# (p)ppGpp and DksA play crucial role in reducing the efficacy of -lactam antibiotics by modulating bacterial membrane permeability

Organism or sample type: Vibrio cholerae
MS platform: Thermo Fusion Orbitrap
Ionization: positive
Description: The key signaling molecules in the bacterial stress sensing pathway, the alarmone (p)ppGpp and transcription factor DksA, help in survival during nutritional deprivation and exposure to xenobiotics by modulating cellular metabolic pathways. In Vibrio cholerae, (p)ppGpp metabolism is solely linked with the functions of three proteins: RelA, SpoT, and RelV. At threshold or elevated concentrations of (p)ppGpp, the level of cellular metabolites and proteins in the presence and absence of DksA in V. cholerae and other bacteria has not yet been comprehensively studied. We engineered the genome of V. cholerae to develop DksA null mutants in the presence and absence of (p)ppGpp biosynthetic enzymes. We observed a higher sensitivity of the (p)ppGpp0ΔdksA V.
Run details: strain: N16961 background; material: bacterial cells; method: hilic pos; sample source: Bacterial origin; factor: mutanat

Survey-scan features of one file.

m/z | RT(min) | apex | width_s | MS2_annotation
482.324 | 1.37 | 2.4e5 | 7 |
335.254 | 1.37 | 1.8e5 | 7 |
306.264 | 1.37 | 1.8e5 | 7 |
400.379 | 1.37 | 1.8e5 | 7 |
358.368 | 1.37 | 1.5e5 | 7 |
362.327 | 1.37 | 1.4e5 | 7 |
288.253 | 1.37 | 1.3e5 | 9 |
230.248 | 1.37 | 1.3e5 | 5 |
316.321 | 1.37 | 1.3e5 | 9 |
436.282 | 1.37 | 1.3e5 | 7 |
476.275 | 1.37 | 1.2e5 | 7 |
402.394 | 1.37 | 1.2e5 | 7 |
381.251 | 1.37 | 1.1e5 | 7 |
311.258 | 1.37 | 1.0e5 | 7 |
372.347 | 1.37 | 8.5e4 | 9 |
354.337 | 1.37 | 7.5e4 | 7 |
530.205 | 1.40 | 1.3e5 | 9 |
556.220 | 1.40 | 7.8e4 | 9 |
340.260 | 1.43 | 2.0e6 | 16 | C18H34N3O3+
453.344 | 1.43 | 1.0e6 | 12 | C24H45N4O4+
566.428 | 1.43 | 6.1e5 | 11 |
378.215 | 1.43 | 5.4e5 | 12 |
398.313 | 1.43 | 3.9e5 | 11 |
491.299 | 1.43 | 3.5e5 | 11 |
604.383 | 1.43 | 1.7e5 | 9 |
511.397 | 1.43 | 1.4e5 | 11 |
470.370 | 1.43 | 9.9e4 | 16 |
624.481 | 1.43 | 9.9e4 | 5 |
227.176 | 1.46 | 1.8e6 | 16 | C12H23N2O2+
285.229 | 1.46 | 7.0e5 | 12 |
265.131 | 1.46 | 4.5e5 | 14 |
245.186 | 1.46 | 1.0e5 | 14 |
362.241 | 1.46 | 8.8e4 | 12 |
298.097 | 1.49 | 1.7e5 | 21 | 5'-methylthioadenosine, C11H15N5O3S [M+H]+
164.093 | 1.49 | 1.1e5 | 14 |
218.211 | 1.52 | 1.2e5 | 9 |
296.135 | 1.55 | 1.2e6 | 23 |
112.896 | 1.55 | 2.9e5 | 19 |
136.940 | 1.55 | 1.6e5 | 30 |
114.893 | 1.60 | 9.6e4 | 21 |
356.352 | 1.66 | 2.6e5 | 9 |
330.337 | 1.69 | 1.7e6 | 11 | C20H44NO2+
79.021 | 1.69 | 4.4e5 | 16 |
374.363 | 1.69 | 3.0e5 | 11 |
346.332 | 1.72 | 4.7e5 | 11 |
192.159 | 1.72 | 2.7e5 | 19 | Triisopropanolamine, C9H21NO3 [M+H]+
754.926 | 1.72 | 1.0e5 | 9 |
752.928 | 1.72 | 9.3e4 | 9 |
756.923 | 1.72 | 8.5e4 | 9 |
302.306 | 1.75 | 6.7e6 | 9 |
318.300 | 1.78 | 1.4e6 | 11 |
311.099 | 1.78 | 1.9e5 | 25 | C12H15N4O6+
274.274 | 1.81 | 1.8e7 | 12 |
168.066 | 1.84 | 1.7e5 | 12 | C8H10NO3+
290.269 | 1.87 | 2.3e5 | 14 |
246.243 | 1.90 | 2.7e6 | 14 | C14H32NO2+
737.990 | 1.99 | 1.5e5 | 35 |
730.002 | 1.99 | 1.3e5 | 35 |
480.309 | 2.02 | 3.6e5 | 11 | LPE 18:1, C23H46NO7P [M+H]+
735.993 | 2.02 | 2.5e5 | 35 |
288.253 | 2.02 | 1.1e5 | 27 | C16H34NO3+
262.238 | 2.05 | 1.2e5 | 18 |
454.293 | 2.08 | 6.1e5 | 12 | LPE 16:0, C21H44NO7P [M+H]+
452.277 | 2.11 | 2.1e5 | 18 | LPE 16:1, C21H42NO7P [M+H]+
660.064 | 2.11 | 7.8e4 | 23 |
713.067 | 2.14 | 3.6e6 | 23 |
711.070 | 2.14 | 3.0e6 | 23 |
717.061 | 2.14 | 1.6e6 | 23 |
709.073 | 2.14 | 1.6e6 | 21 |
338.050 | 2.14 | 4.6e5 | 21 |
340.047 | 2.14 | 3.6e5 | 21 |
707.076 | 2.14 | 3.6e5 | 23 |
552.060 | 2.14 | 2.8e5 | 20 |
287.044 | 2.14 | 2.7e5 | 23 |
283.050 | 2.14 | 2.6e5 | 21 |
554.057 | 2.14 | 2.5e5 | 20 |
553.059 | 2.14 | 2.4e5 | 18 |
716.061 | 2.14 | 2.0e5 | 20 |
551.062 | 2.14 | 1.7e5 | 20 |
342.044 | 2.14 | 1.7e5 | 20 |
446.054 | 2.14 | 1.6e5 | 21 |
391.054 | 2.14 | 1.5e5 | 20 |
393.051 | 2.14 | 1.5e5 | 20 |
497.060 | 2.14 | 1.3e5 | 21 |
550.063 | 2.14 | 1.2e5 | 20 |
873.075 | 2.14 | 1.1e5 | 20 |
872.077 | 2.14 | 1.1e5 | 18 |
605.064 | 2.14 | 1.0e5 | 20 |
875.072 | 2.14 | 1.0e5 | 20 |
289.041 | 2.14 | 8.9e4 | 21 |
395.048 | 2.14 | 7.9e4 | 18 |
285.047 | 2.17 | 4.3e5 | 21 |
336.053 | 2.17 | 2.4e5 | 21 |
177.044 | 2.17 | 2.1e5 | 21 |
179.041 | 2.17 | 2.1e5 | 21 |
721.055 | 2.17 | 2.1e5 | 23 |
499.057 | 2.17 | 1.7e5 | 21 |
444.057 | 2.17 | 1.4e5 | 20 |
874.074 | 2.17 | 1.1e5 | 20 |
658.067 | 2.17 | 7.5e4 | 23 |
393.286 | 2.19 | 7.7e5 | 7 |
415.212 | 2.19 | 3.4e5 | 7 |
733.996 | 2.19 | 3.1e5 | 35 |
731.999 | 2.19 | 2.7e5 | 35 |
376.260 | 2.19 | 1.6e5 | 7 |
739.988 | 2.19 | 7.6e4 | 34 |
218.212 | 2.22 | 1.9e6 | 18 | C12H28NO2+
231.170 | 2.28 | 3.7e5 | 9 | ValylIsoleucine, C11H22N2O3 [M+H]+
362.759 | 2.28 | 1.7e5 | 7 |
754.926 | 2.28 | 1.1e5 | 9 |
756.923 | 2.28 | 9.2e4 | 9 |
775.855 | 2.28 | 9.1e4 | 7 |
752.929 | 2.28 | 8.6e4 | 9 |
244.264 | 2.31 | 2.0e5 | 11 |
252.109 | 2.31 | 1.6e5 | 14 | C10H14N5O3+
124.039 | 2.34 | 5.2e6 | 11 |
112.896 | 2.37 | 2.9e5 | 50 |
114.893 | 2.37 | 9.8e4 | 48 |
282.120 | 2.37 | 8.0e4 | 16 | C11H16N5O4+
136.062 | 2.43 | 8.9e5 | 16 | C5H6N5+
326.110 | 2.43 | 4.4e5 | 28 |
290.269 | 2.43 | 3.1e5 | 14 | C16H36NO3+
364.065 | 2.43 | 1.9e5 | 28 |
473.265 | 2.43 | 9.8e4 | 16 |
272.100 | 2.49 | 2.2e5 | 11 |
137.046 | 2.52 | 9.8e6 | 19 |
332.331 | 2.52 | 4.1e6 | 9 | C23H42N [M]+
175.002 | 2.52 | 3.8e6 | 11 |
273.084 | 2.52 | 3.2e5 | 18 | C10H9N8O2+
159.028 | 2.52 | 2.8e5 | 11 |
311.040 | 2.52 | 2.5e5 | 18 | C10H8KN8O2+
212.957 | 2.52 | 1.8e5 | 19 |
138.043 | 2.52 | 1.3e5 | 19 |
195.099 | 2.52 | 8.9e4 | 19 |
182.104 | 2.52 | 8.8e4 | 21 |
356.965 | 2.55 | 9.6e4 | 19 |
304.247 | 2.61 | 4.4e5 | 9 |
137.061 | 2.61 | 3.1e5 | 9 |
137.028 | 2.61 | 2.7e5 | 12 |
137.025 | 2.61 | 2.5e5 | 9 |
137.065 | 2.61 | 2.3e5 | 9 |
137.059 | 2.61 | 1.2e5 | 12 |
137.064 | 2.61 | 1.2e5 | 9 |
137.027 | 2.61 | 1.1e5 | 7 |
137.066 | 2.61 | 1.1e5 | 9 |
305.268 | 2.61 | 9.8e4 | 7 |
137.108 | 2.61 | 9.0e4 | 7 |
137.024 | 2.61 | 8.9e4 | 7 |
174.974 | 2.61 | 7.7e4 | 9 |
175.002 | 2.64 | 3.1e6 | 11 |
304.300 | 2.67 | 2.1e7 | 7 | C21H38N [M]+
138.049 | 2.67 | 4.0e5 | 11 |
159.028 | 2.67 | 2.4e5 | 11 |
404.143 | 2.70 | 1.1e5 | 18 |
217.155 | 2.73 | 7.9e4 | 9 |
268.104 | 2.78 | 3.7e6 | 19 | C10H14N5O4+
288.192 | 2.78 | 8.6e4 | 9 | C13H26N3O4+
473.265 | 2.78 | 7.6e4 | 14 |
291.049 | 2.81 | 3.7e5 | 23 |
246.206 | 2.81 | 2.9e5 | 11 | C13H28NO3+
543.205 | 2.84 | 9.2e4 | 7 |
314.064 | 2.87 | 4.5e6 | 9 |
276.108 | 2.87 | 4.4e6 | 7 | C11H18NO7+
589.164 | 2.87 | 9.4e5 | 7 |
334.161 | 2.87 | 7.4e5 | 11 |
573.190 | 2.87 | 6.1e5 | 7 | C22H34N2NaO14+
298.090 | 2.87 | 5.7e5 | 11 | C11H17NNaO7+
321.166 | 2.87 | 5.5e5 | 9 | C13H25N2O7+
352.020 | 2.87 | 2.8e5 | 9 |
551.208 | 2.87 | 2.1e5 | 7 | C22H35N2O14+
186.076 | 2.87 | 1.6e5 | 7 |
425.952 | 2.87 | 9.1e4 | 11 |
138.055 | 2.87 | 8.9e4 | 7 |
336.046 | 2.87 | 8.8e4 | 9 |
302.305 | 2.90 | 1.6e5 | 11 | C18H40NO2+
286.310 | 2.90 | 9.3e4 | 9 |
205.047 | 2.93 | 7.8e4 | 16 |
256.300 | 2.96 | 2.2e5 | 9 | C17H38N [M]+
302.196 | 3.02 | 1.0e7 | 7 |
220.118 | 3.02 | 3.0e5 | 7 | pantothenic acid, C9H17NO5 [M+H]+
258.170 | 3.02 | 2.4e5 | 7 | C13H24NO4+
233.150 | 3.02 | 2.3e5 | 7 |
139.050 | 3.08 | 9.0e5 | 7 | Urocanic acid, C6H6N2O2 [M+H]+
290.171 | 3.08 | 2.9e5 | 7 | C12H24N3O5+
372.243 | 3.08 | 2.7e5 | 7 |
369.322 | 3.08 | 2.2e5 | 5 |
219.134 | 3.08 | 1.9e5 | 7 |
487.288 | 3.08 | 1.4e5 | 7 | C21H39N6O7+
402.213 | 3.08 | 8.6e4 | 7 | C19H32NO8+
328.127 | 3.08 | 7.5e4 | 7 |
112.051 | 3.11 | 8.2e6 | 18 |
223.094 | 3.11 | 5.7e6 | 18 |
258.279 | 3.11 | 2.6e6 | 7 |
274.274 | 3.11 | 4.2e5 | 7 | C16H36NO2+
224.091 | 3.11 | 1.4e5 | 16 |
259.165 | 3.11 | 9.9e4 | 7 |
113.048 | 3.11 | 8.0e4 | 18 |
358.228 | 3.14 | 2.7e5 | 7 |
320.295 | 3.14 | 8.7e4 | 7 |
244.264 | 3.14 | 8.5e4 | 7 |
